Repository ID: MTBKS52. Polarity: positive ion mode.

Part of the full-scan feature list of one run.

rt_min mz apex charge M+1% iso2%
15.37 592.574 5.3e1 - - -
15.37 548.517 4.6e1 - - -
15.37 564.542 4.5e1 - - -
15.37 618.426 3.7e1 - - -
15.37 616.418 3.3e1 - - -
15.37 485.293 3.0e1 - - -
15.37 616.241 2.2e1 - - -
15.37 609.259 2.2e1 - - -
15.37 599.410 7.7e1 - - -
15.37 600.412 7.5e1 - - -
15.37 182.967 6.0e1 - - -
15.37 508.480 3.4e1 - - -
15.37 632.602 3.4e1 - - -
15.37 616.405 3.1e1 - - -
15.37 648.631 3.0e1 - - -
15.38 100.012 5.8e1 - - -
15.38 245.880 4.1e1 - - -
15.38 650.650 3.7e1 - - -
15.38 576.540 3.3e1 - - -
15.38 338.343 3.2e1 - - -
15.38 138.979 3.1e1 - - -
15.38 512.519 2.6e1 - - -
15.38 589.547 2.3e1 - - -
15.38 652.659 2.2e1 - - -
15.38 656.611 1.7e1 - - -
15.38 167.986 1.6e1 - - -
15.39 617.414 7.0e1 - - -
15.39 223.990 4.4e1 - - -
15.39 522.498 4.3e1 - - -
15.39 575.528 2.3e1 - - -
15.39 286.912 1.9e1 - - -
15.39 661.640 1.9e1 - - -
15.40 145.957 5.1e1 - - -
15.40 580.577 4.8e1 - - -
15.40 560.513 3.8e1 - - -
15.41 562.536 4.2e1 - - -
15.41 453.778 3.6e1 - - -
15.41 124.965 1.5e1 - - -
15.42 594.596 5.1e1 - - -
15.42 554.564 4.5e1 1 40 -
15.42 588.536 3.6e1 - - -
15.42 646.624 3.3e1 - - -
15.42 485.283 2.7e1 - - -
15.42 579.563 2.3e1 - - -
15.42 525.510 2.2e1 - - -
15.42 608.608 4.2e1 - - -
15.42 508.488 3.4e1 - - -
15.42 142.993 3.4e1 - - -
15.42 664.664 2.4e1 - - -
15.42 495.461 1.7e1 - - -
15.43 603.562 2.6e1 - - -
15.43 532.475 2.5e1 - - -
15.43 113.967 1.6e1 - - -
15.44 186.981 5.2e1 - - -
15.44 538.529 5.0e1 - - -
15.44 338.339 3.8e1 - - -
15.44 567.561 2.9e1 - - -
15.44 551.528 2.7e1 - - -
15.44 494.811 1.7e1 - - -
15.45 114.014 2.7e1 - - -
15.45 117.961 2.3e1 - - -
15.45 525.521 2.0e1 - - -
15.45 509.481 1.8e1 - - -
15.46 582.580 4.3e1 - - -
15.46 574.522 3.7e1 - - -
15.46 317.284 3.3e1 - - -
15.47 733.445 4.1e1 - - -
15.47 665.674 1.7e1 - - -
15.48 566.552 4.6e1 - - -
15.48 593.576 2.9e1 - - -
15.48 541.205 2.4e1 - - -
15.48 567.573 2.3e1 - - -
15.48 670.637 1.8e1 - - -
15.48 284.914 3.7e1 - - -
15.48 608.599 3.7e1 - - -
15.48 775.454 2.4e1 - - -
15.48 494.818 1.8e1 - - -
15.49 536.518 4.7e1 - - -
15.49 620.597 4.2e1 - - -
15.49 548.512 4.1e1 - - -
15.49 535.499 2.0e1 - - -
15.49 521.481 1.9e1 - - -
15.50 617.418 3.0e1 - - -
15.50 616.571 2.9e1 - - -
15.50 531.260 2.6e1 - - -
15.50 523.499 2.4e1 - - -
15.50 715.198 2.1e1 - - -
15.51 576.541 4.7e1 - - -
15.51 186.983 4.2e1 - - -
15.51 624.627 4.1e1 - - -
15.51 611.617 2.5e1 - - -
15.51 637.612 2.3e1 - - -
15.51 599.411 2.1e1 - - -
15.51 686.658 2.0e1 - - -
15.51 103.958 1.8e1 - - -
15.52 337.277 4.2e1 - - -
15.52 674.652 2.8e1 - - -
15.52 664.670 2.7e1 - - -
15.52 676.653 2.6e1 - - -
15.52 511.492 2.2e1 - - -
